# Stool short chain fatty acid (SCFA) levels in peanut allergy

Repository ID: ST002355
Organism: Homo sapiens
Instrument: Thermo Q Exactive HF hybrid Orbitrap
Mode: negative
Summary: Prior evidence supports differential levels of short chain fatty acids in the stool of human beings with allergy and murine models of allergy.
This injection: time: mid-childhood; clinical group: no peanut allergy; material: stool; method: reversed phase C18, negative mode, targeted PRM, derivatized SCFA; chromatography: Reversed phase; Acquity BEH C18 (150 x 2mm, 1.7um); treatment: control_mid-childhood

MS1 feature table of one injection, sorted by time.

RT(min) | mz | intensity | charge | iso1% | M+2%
7.25 | 217.0126 | 6.1e3 | - | - | -
7.25 | 365.0079 | 5.9e3 | - | - | -
7.26 | 171.9310 | 6.0e3 | - | - | -
7.26 | 273.9235 | 5.4e3 | - | - | -
7.26 | 195.0245 | 9.4e3 | - | - | -
7.28 | 214.1445 | 6.0e3 | - | - | -
7.28 | 242.0136 | 5.8e3 | - | - | -
7.28 | 287.1502 | 5.6e3 | - | - | -
7.28 | 153.9323 | 1.5e4 | - | - | -
7.28 | 327.8594 | 6.0e3 | - | - | -
7.28 | 224.9953 | 5.5e3 | - | - | -
7.29 | 182.0643 | 1.3e4 | - | - | -
7.29 | 190.9931 | 9.3e3 | - | - | -
7.29 | 208.8367 | 5.8e3 | - | - | -
7.29 | 226.9004 | 8.8e3 | - | - | -
7.29 | 222.9108 | 8.7e3 | - | - | -
7.29 | 222.8989 | 7.0e3 | - | - | -
7.29 | 193.0501 | 5.5e3 | - | - | -
7.30 | 318.8750 | 5.9e3 | - | - | -
7.30 | 279.0099 | 5.7e3 | - | - | -
7.30 | 179.0455 | 1.2e4 | - | - | -
7.30 | 186.9818 | 6.7e3 | - | - | -
7.30 | 295.8818 | 6.6e3 | - | - | -
7.30 | 353.8573 | 5.6e3 | - | - | -
7.30 | 175.9680 | 5.5e3 | - | - | -
7.31 | 266.0784 | 2.1e4 | - | - | -
7.31 | 294.1099 | 7.1e3 | - | - | -
7.31 | 297.0004 | 6.1e3 | - | - | -
7.31 | 285.0368 | 5.5e3 | - | - | -
7.32 | 234.0520 | 6.9e3 | - | - | -
7.32 | 271.0412 | 6.6e3 | - | - | -
7.33 | 227.0109 | 1.2e4 | - | - | -
7.33 | 298.0180 | 1.1e4 | - | - | -
7.33 | 191.0191 | 6.0e3 | - | - | -
7.34 | 323.0401 | 1.1e4 | - | - | -
7.34 | 311.8520 | 6.8e3 | - | - | -
7.34 | 456.1912 | 1.0e4 | - | - | -
7.34 | 152.9774 | 5.5e3 | - | - | -
7.35 | 194.9053 | 8.3e3 | - | - | -
7.35 | 253.8606 | 6.8e3 | - | - | -
7.35 | 260.9996 | 6.6e3 | - | - | -
7.35 | 168.9802 | 5.9e3 | - | - | -
7.36 | 233.0242 | 6.3e3 | - | - | -
7.36 | 369.0193 | 5.5e3 | - | - | -
7.36 | 201.0175 | 5.4e3 | - | - | -
7.36 | 229.9008 | 5.6e3 | - | - | -
7.37 | 168.8354 | 1.4e4 | - | - | -
7.37 | 195.0040 | 6.1e3 | - | - | -
7.37 | 237.9073 | 5.4e3 | - | - | -
7.38 | 207.0047 | 9.5e3 | - | - | -
7.38 | 305.0066 | 5.9e3 | - | - | -
7.38 | 296.1443 | 2.3e4 | - | - | -
7.38 | 227.9665 | 7.1e3 | - | - | -
7.38 | 209.9204 | 6.6e3 | - | - | -
7.38 | 229.9370 | 6.0e3 | - | - | -
7.38 | 335.0339 | 5.5e3 | - | - | -
7.39 | 387.0101 | 7.1e3 | - | - | -
7.39 | 195.9242 | 6.0e3 | - | - | -
7.39 | 256.9854 | 5.5e3 | - | - | -
7.40 | 313.1083 | 9.8e3 | - | - | -
7.40 | 314.8741 | 7.7e3 | - | - | -
7.40 | 352.9880 | 6.4e3 | - | - | -
7.40 | 319.0223 | 5.9e3 | - | - | -
7.41 | 170.9867 | 1.3e4 | - | - | -
7.41 | 293.1257 | 9.0e3 | - | - | -
7.41 | 216.9925 | 5.5e3 | - | - | -
7.42 | 295.0410 | 6.4e3 | - | - | -
7.42 | 361.0132 | 6.4e3 | - | - | -
7.42 | 215.0132 | 5.7e3 | - | - | -
7.42 | 253.0505 | 1.9e4 | - | - | -
7.42 | 307.8561 | 6.0e3 | - | - | -
7.43 | 235.9909 | 2.3e4 | - | - | -
7.43 | 190.9930 | 9.7e3 | - | - | -
7.43 | 185.0812 | 5.5e3 | - | - | -
7.44 | 230.9885 | 9.2e3 | - | - | -
7.44 | 287.9127 | 6.6e3 | - | - | -
7.44 | 218.8533 | 6.3e3 | - | - | -
7.44 | 279.0098 | 6.0e3 | - | - | -
7.44 | 298.8874 | 5.4e3 | - | - | -
7.44 | 207.9843 | 8.2e3 | - | - | -
7.44 | 387.0101 | 7.6e3 | - | - | -
7.44 | 209.9205 | 7.2e3 | - | - | -
7.45 | 199.0970 | 6.1e3 | - | - | -
7.45 | 178.0250 | 1.6e4 | - | - | -
7.45 | 355.0037 | 7.0e3 | - | - | -
7.45 | 242.0136 | 5.4e3 | - | - | -
7.45 | 436.8773 | 5.6e3 | - | - | -
7.46 | 259.8560 | 8.9e3 | - | - | -
7.46 | 442.1484 | 6.1e3 | - | - | -
7.46 | 166.0137 | 2.4e4 | - | - | -
7.46 | 283.9542 | 6.8e3 | - | - | -
7.46 | 318.8749 | 5.8e3 | - | - | -
7.47 | 242.8745 | 5.8e3 | - | - | -
7.47 | 168.9802 | 5.5e3 | - | - | -
7.47 | 324.1202 | 1.3e4 | - | - | -
7.47 | 191.0192 | 7.6e3 | - | - | -
7.48 | 160.9819 | 6.1e3 | - | - | -
7.48 | 158.0813 | 6.0e3 | - | - | -
7.48 | 284.9805 | 5.6e3 | - | - | -
7.48 | 313.1083 | 5.5e3 | - | - | -
7.48 | 330.8994 | 1.0e4 | - | - | -
7.48 | 291.8651 | 6.5e3 | - | - | -
7.49 | 209.9190 | 6.0e3 | - | - | -
7.49 | 369.9057 | 5.8e3 | - | - | -
7.49 | 159.0654 | 5.7e3 | - | - | -
7.49 | 235.8603 | 2.1e4 | - | - | -
7.49 | 190.9931 | 1.2e4 | - | - | -
7.49 | 372.9025 | 5.9e3 | - | - | -
7.50 | 170.9866 | 1.5e4 | - | - | -
7.50 | 221.0239 | 5.5e3 | - | - | -
7.51 | 174.9969 | 1.1e4 | - | - | -
7.51 | 195.0041 | 6.2e3 | - | - | -
7.51 | 229.9008 | 5.8e3 | - | - | -
7.51 | 369.0193 | 5.7e3 | - | - | -
7.52 | 378.1673 | 8.5e3 | - | - | -
7.52 | 201.0175 | 5.5e3 | - | - | -
7.52 | 235.8622 | 2.1e4 | - | - | -
7.52 | 184.8948 | 7.2e3 | - | - | -
7.53 | 320.9038 | 6.0e3 | - | - | -
7.53 | 331.0024 | 5.5e3 | - | - | -
7.53 | 326.9037 | 5.9e3 | - | - | -
7.53 | 295.8818 | 5.9e3 | - | - | -
7.54 | 275.9062 | 9.9e3 | - | - | -
7.54 | 229.9370 | 6.4e3 | - | - | -
7.54 | 194.0565 | 5.5e3 | - | - | -
7.55 | 256.8463 | 7.7e3 | - | - | -
7.55 | 327.0474 | 6.9e3 | - | - | -
7.55 | 184.8965 | 6.2e3 | - | - | -
7.55 | 337.8890 | 6.0e3 | - | - | -
7.55 | 297.0004 | 5.9e3 | - | - | -
7.56 | 233.0041 | 8.2e3 | - | - | -
7.56 | 321.9116 | 6.5e3 | - | - | -
7.57 | 208.0359 | 1.4e4 | - | - | -
7.57 | 171.9309 | 6.2e3 | - | - | -
7.57 | 152.9774 | 5.9e3 | - | - | -
7.57 | 307.8561 | 5.6e3 | - | - | -
7.57 | 215.0132 | 6.5e3 | - | - | -
7.58 | 201.9056 | 1.1e4 | - | - | -
7.58 | 296.8903 | 7.3e3 | - | - | -
7.58 | 218.8534 | 7.1e3 | - | - | -
7.58 | 242.8744 | 6.2e3 | - | - | -
7.58 | 195.9240 | 6.1e3 | - | - | -
7.58 | 330.0497 | 1.1e4 | - | - | -
7.58 | 225.0153 | 6.4e3 | - | - | -
7.59 | 378.1672 | 8.2e3 | - | - | -
7.59 | 217.0126 | 5.8e3 | - | - | -
7.60 | 218.9858 | 1.4e4 | - | - | -
7.60 | 190.9930 | 1.2e4 | - | - | -
7.60 | 233.0041 | 8.0e3 | - | - | -
7.60 | 235.9904 | 2.2e4 | - | - | -
7.61 | 240.0446 | 6.4e3 | - | - | -
7.61 | 186.9334 | 5.6e3 | - | - | -
7.61 | 297.0167 | 5.4e3 | - | - | -
7.61 | 302.9910 | 1.2e4 | - | - | -
7.61 | 212.9977 | 8.0e3 | - | - | -
7.61 | 211.0025 | 6.9e3 | - | - | -
7.61 | 352.9880 | 5.8e3 | - | - | -
7.61 | 365.0079 | 5.6e3 | - | - | -
7.62 | 190.9930 | 1.0e4 | - | - | -
7.62 | 212.9104 | 8.3e3 | - | - | -
7.62 | 233.0042 | 8.0e3 | - | - | -
7.62 | 361.0132 | 6.9e3 | - | - | -
7.62 | 214.0482 | 6.1e3 | - | - | -
7.62 | 196.8847 | 6.6e3 | - | - | -
7.63 | 249.9637 | 7.8e3 | - | - | -
7.64 | 445.0320 | 5.6e3 | - | - | -
7.64 | 226.9005 | 7.7e3 | - | - | -
7.64 | 317.8304 | 6.3e3 | - | - | -
7.64 | 279.0098 | 6.1e3 | - | - | -
7.64 | 254.9169 | 5.8e3 | - | - | -
7.64 | 436.8774 | 5.7e3 | - | - | -
7.64 | 262.9760 | 2.4e4 | - | - | -
7.64 | 233.0038 | 8.4e3 | - | - | -
7.64 | 160.9819 | 6.2e3 | - | - | -
7.66 | 309.8702 | 7.3e3 | - | - | -
7.66 | 369.0193 | 6.4e3 | - | - | -
7.66 | 170.9866 | 1.6e4 | - | - | -
7.66 | 190.9930 | 1.2e4 | - | - | -
7.66 | 285.0166 | 1.0e4 | - | - | -
7.66 | 287.9127 | 5.9e3 | - | - | -
7.66 | 259.0208 | 5.9e3 | - | - | -
7.66 | 293.0256 | 5.7e3 | - | - | -
7.67 | 174.9971 | 1.1e4 | - | - | -
7.67 | 166.9260 | 9.7e3 | - | - | -
7.67 | 222.9833 | 7.1e3 | - | - | -
7.67 | 274.0203 | 7.2e3 | - | - | -
7.67 | 230.8998 | 6.7e3 | - | - | -
7.67 | 291.8651 | 5.5e3 | - | - | -
7.68 | 183.0067 | 7.0e3 | - | - | -
7.68 | 180.8122 | 5.5e3 | - | - | -
7.68 | 234.9999 | 5.4e3 | - | - | -
7.68 | 236.0959 | 7.4e3 | - | - | -
7.68 | 295.0411 | 6.1e3 | - | - | -
7.69 | 225.0153 | 6.2e3 | - | - | -
7.69 | 364.1881 | 5.9e3 | - | - | -
7.69 | 329.0068 | 1.0e4 | - | - | -
7.70 | 383.0153 | 5.5e3 | - | - | -
7.70 | 170.9866 | 1.7e4 | - | - | -
7.71 | 189.1126 | 1.2e4 | - | - | -
7.71 | 155.0116 | 6.6e3 | - | - | -
7.71 | 251.8221 | 5.5e3 | - | - | -
7.71 | 185.0271 | 5.7e3 | - | - | -
7.72 | 235.8614 | 2.3e4 | - | - | -
7.72 | 190.9930 | 1.3e4 | - | - | -
7.72 | 207.0082 | 7.1e3 | - | - | -
7.72 | 344.9793 | 6.7e3 | - | - | -
7.72 | 263.0349 | 5.4e3 | - | - | -
7.73 | 223.0281 | 2.3e4 | - | - | -
7.73 | 171.1019 | 1.3e4 | - | - | -
7.73 | 151.0391 | 6.8e3 | - | - | -
7.73 | 218.8534 | 6.3e3 | - | - | -
7.73 | 185.0224 | 6.0e3 | - | - | -
7.73 | 154.8976 | 5.7e3 | - | - | -
7.73 | 297.0004 | 5.6e3 | - | - | -
7.73 | 266.0784 | 6.5e3 | - | - | -
7.73 | 225.1070 | 5.7e3 | - | - | -
7.73 | 372.9023 | 5.5e3 | - | - | -
7.74 | 230.9087 | 8.1e3 | - | - | -
7.74 | 267.8871 | 5.9e3 | - | - | -
7.74 | 327.8594 | 5.5e3 | - | - | -
7.74 | 287.9126 | 5.7e3 | - | - | -
7.74 | 170.9866 | 1.4e4 | - | - | -
7.74 | 230.9886 | 7.5e3 | - | - | -
7.74 | 293.0059 | 7.2e3 | - | - | -
7.74 | 297.0167 | 6.5e3 | - | - | -
7.74 | 343.0223 | 6.3e3 | - | - | -
7.74 | 202.9179 | 5.8e3 | - | - | -
7.75 | 190.9931 | 1.2e4 | - | - | -
7.75 | 274.0203 | 6.3e3 | - | - | -
7.75 | 152.9775 | 5.5e3 | - | - | -
7.76 | 170.9864 | 1.3e4 | - | - | -
7.76 | 285.0367 | 6.0e3 | - | - | -
7.77 | 295.0211 | 7.5e3 | - | - | -
7.77 | 233.0242 | 5.9e3 | - | - | -
7.77 | 449.0070 | 5.8e3 | - | - | -
7.78 | 352.9880 | 7.2e3 | - | - | -
7.78 | 193.0500 | 6.3e3 | - | - | -
7.78 | 186.9818 | 6.0e3 | - | - | -
7.78 | 436.8773 | 5.5e3 | - | - | -
7.78 | 179.0706 | 7.0e3 | - | - | -
7.78 | 221.8421 | 6.9e3 | - | - | -
7.78 | 427.0414 | 5.9e3 | - | - | -
7.78 | 295.8818 | 5.6e3 | - | - | -
7.78 | 222.9833 | 5.6e3 | - | - | -
7.79 | 170.9866 | 1.6e4 | - | - | -
7.79 | 267.0262 | 6.6e3 | - | - | -
7.79 | 383.0153 | 5.6e3 | - | - | -
7.79 | 372.9031 | 5.5e3 | - | - | -
7.80 | 355.0037 | 6.9e3 | - | - | -
7.80 | 445.0322 | 5.6e3 | - | - | -
7.80 | 379.0037 | 5.5e3 | - | - | -
7.80 | 264.9943 | 6.8e3 | - | - | -
7.80 | 184.8966 | 6.6e3 | - | - | -
7.80 | 297.0005 | 6.0e3 | - | - | -
7.80 | 327.8594 | 5.6e3 | - | - | -
7.80 | 283.9542 | 5.5e3 | - | - | -
7.81 | 181.0111 | 7.5e3 | - | - | -
7.81 | 352.9880 | 6.0e3 | - | - | -
7.81 | 309.8797 | 6.2e3 | - | - | -
7.81 | 160.9819 | 5.8e3 | - | - | -
7.81 | 337.0130 | 5.7e3 | - | - | -
7.81 | 271.0048 | 5.7e3 | - | - | -
7.81 | 226.9273 | 5.6e3 | - | - | -
7.81 | 229.9008 | 5.4e3 | - | - | -
7.82 | 247.0197 | 5.6e3 | - | - | -
7.82 | 267.9217 | 1.1e4 | - | - | -
7.83 | 318.8750 | 6.6e3 | - | - | -
7.83 | 274.0203 | 6.3e3 | - | - | -
7.83 | 259.0207 | 6.6e3 | - | - | -
7.83 | 383.0153 | 5.8e3 | - | - | -
7.84 | 317.8305 | 6.2e3 | - | - | -
7.84 | 391.0017 | 6.4e3 | - | - | -
7.85 | 229.0102 | 2.2e4 | - | - | -
7.85 | 235.9905 | 1.9e4 | - | - | -
7.85 | 150.9995 | 5.8e3 | - | - | -
7.85 | 170.9867 | 1.6e4 | - | - | -
7.86 | 308.1446 | 1.2e4 | - | - | -
7.86 | 384.9943 | 1.0e4 | - | - | -
7.86 | 319.9263 | 8.4e3 | - | - | -
7.86 | 172.9289 | 6.0e3 | - | - | -
7.86 | 449.0071 | 6.3e3 | - | - | -
7.86 | 243.0089 | 5.7e3 | - | - | -
7.87 | 294.9818 | 1.5e4 | - | - | -
7.87 | 234.9999 | 6.2e3 | - | - | -
7.87 | 355.8621 | 6.1e3 | - | - | -
7.87 | 369.9059 | 5.5e3 | - | - | -
7.87 | 185.0225 | 5.4e3 | - | - | -
7.87 | 273.0632 | 2.0e4 | - | - | -
7.87 | 236.9789 | 1.0e4 | - | - | -
7.87 | 285.0368 | 7.7e3 | - | - | -
7.87 | 326.1879 | 7.0e3 | - | - | -
7.88 | 165.0185 | 1.6e4 | - | - | -
7.88 | 207.0507 | 5.9e3 | - | - | -
7.88 | 295.0411 | 5.7e3 | - | - | -
7.88 | 331.9522 | 1.1e4 | - | - | -
7.88 | 273.0004 | 6.6e3 | - | - | -
7.89 | 321.9234 | 7.8e3 | - | - | -
7.89 | 222.8989 | 6.7e3 | - | - | -
7.89 | 329.9552 | 1.5e4 | - | - | -
7.89 | 339.9839 | 8.4e3 | - | - | -
7.89 | 217.0126 | 6.0e3 | - | - | -
7.89 | 199.0971 | 5.6e3 | - | - | -
7.89 | 166.9260 | 1.0e4 | - | - | -
7.90 | 350.0127 | 2.7e4 | - | - | -
7.90 | 260.0044 | 6.8e3 | - | - | -
7.90 | 193.0501 | 5.6e3 | - | - | -
7.90 | 314.9912 | 5.4e3 | - | - | -
7.91 | 170.9866 | 1.6e4 | - | - | -
7.91 | 193.9261 | 8.5e3 | - | - | -
7.91 | 287.9128 | 6.0e3 | - | - | -
7.91 | 291.8838 | 5.6e3 | - | - | -
7.91 | 361.0132 | 7.4e3 | - | - | -
7.91 | 153.0159 | 6.1e3 | - | - | -
7.91 | 343.0223 | 5.9e3 | - | - | -
7.92 | 321.0664 | 2.6e4 | - | - | -
7.92 | 202.1161 | 5.4e3 | - | - | -
7.92 | 256.9854 | 1.2e4 | - | - | -
7.92 | 254.9169 | 5.8e3 | - | - | -
7.92 | 266.9478 | 1.5e4 | - | - | -
7.92 | 223.0913 | 1.2e4 | - | - | -
7.92 | 237.9446 | 9.5e3 | - | - | -
7.92 | 225.0153 | 9.4e3 | - | - | -
7.92 | 431.0162 | 9.3e3 | - | - | -
7.92 | 429.8599 | 7.1e3 | - | - | -
7.92 | 365.0080 | 5.9e3 | - | - | -
7.93 | 308.8901 | 2.4e4 | - | - | -
7.93 | 206.0067 | 1.2e4 | - | - | -
7.93 | 298.8613 | 1.0e4 | - | - | -
7.93 | 266.1147 | 8.2e3 | - | - | -
7.93 | 237.9073 | 5.9e3 | - | - | -
7.93 | 175.9926 | 2.5e4 | - | - | -
7.93 | 310.8872 | 1.4e4 | - | - | -
7.93 | 201.0148 | 1.1e4 | - | - | -
7.93 | 328.9478 | 9.7e3 | - | - | -
7.93 | 252.0125 | 8.0e3 | - | - | -
7.93 | 300.8582 | 7.6e3 | - | - | -
7.93 | 242.8746 | 6.5e3 | - | - | -
7.94 | 286.0834 | 2.1e4 | - | - | -
7.94 | 332.0891 | 1.2e4 | - | - | -
7.94 | 248.9792 | 8.7e3 | - | - | -
7.94 | 322.9975 | 7.1e3 | - | - | -
7.94 | 195.9240 | 5.8e3 | - | - | -
7.94 | 309.8702 | 5.6e3 | - | - | -
7.94 | 331.0024 | 9.0e3 | - | - | -
7.94 | 240.9903 | 7.4e3 | - | - | -
7.94 | 338.0093 | 6.5e3 | - | - | -
7.94 | 463.0227 | 6.0e3 | - | - | -
7.95 | 294.9858 | 7.3e3 | - | - | -
7.95 | 264.9943 | 6.8e3 | - | - | -
7.95 | 183.0067 | 6.4e3 | - | - | -
7.95 | 297.1531 | 5.8e3 | - | - | -
7.95 | 261.0744 | 7.2e3 | - | - | -
7.95 | 318.8750 | 7.1e3 | - | - | -
7.95 | 436.8773 | 6.7e3 | - | - | -
7.95 | 216.9926 | 5.5e3 | - | - | -
7.96 | 220.0724 | 2.2e4 | - | - | -
7.96 | 218.8535 | 7.0e3 | - | - | -
7.96 | 285.0368 | 5.6e3 | - | - | -
7.96 | 153.0160 | 6.2e3 | - | - | -
7.96 | 377.0444 | 5.9e3 | - | - | -
7.96 | 170.9866 | 1.5e4 | - | - | -
7.96 | 218.9631 | 5.5e3 | - | - | -
7.97 | 427.0414 | 6.0e3 | - | - | -
7.97 | 316.9867 | 5.5e3 | - | - | -
7.97 | 263.0149 | 7.8e3 | - | - | -
7.97 | 314.8508 | 7.1e3 | - | - | -
7.97 | 295.8818 | 6.0e3 | - | - | -
7.98 | 174.9979 | 9.8e3 | - | - | -
7.98 | 168.9910 | 5.7e3 | - | - | -
7.98 | 326.9884 | 1.0e4 | - | - | -
7.98 | 317.0228 | 9.9e3 | - | - | -
7.98 | 201.0539 | 7.4e3 | - | - | -
7.99 | 229.1315 | 1.5e4 | - | - | -
7.99 | 215.1285 | 1.2e4 | - | - | -
7.99 | 243.0091 | 6.0e3 | - | - | -
7.99 | 317.8304 | 5.9e3 | - | - | -
8.00 | 195.0245 | 7.9e3 | - | - | -
8.00 | 300.9917 | 7.9e3 | - | - | -
8.00 | 234.9998 | 7.0e3 | - | - | -
8.00 | 391.0018 | 6.1e3 | - | - | -
8.00 | 229.1320 | 2.6e4 | - | - | -
8.00 | 228.9634 | 8.7e3 | - | - | -
8.00 | 194.9053 | 6.8e3 | - | - | -
8.00 | 209.9200 | 6.3e3 | - | - | -
8.00 | 321.9117 | 6.3e3 | - | - | -
8.01 | 207.0246 | 1.1e4 | - | - | -
8.01 | 185.0025 | 1.1e4 | - | - | -
8.01 | 336.0760 | 1.0e4 | - | - | -
8.01 | 395.0349 | 9.8e3 | - | - | -
8.01 | 185.0813 | 9.6e3 | - | - | -
8.01 | 346.1047 | 1.1e4 | - | - | -
8.01 | 186.9818 | 6.6e3 | - | - | -
8.01 | 339.2000 | 5.8e3 | - | - | -
8.01 | 190.0010 | 7.8e3 | - | - | -
8.01 | 356.9995 | 7.2e3 | - | - | -
8.02 | 341.0041 | 2.1e4 | - | - | -
8.03 | 242.9895 | 2.4e4 | - | - | -
8.03 | 443.8655 | 2.1e4 | - | - | -
8.03 | 159.9810 | 1.7e4 | - | - | -
8.03 | 251.0148 | 1.6e4 | - | - | -
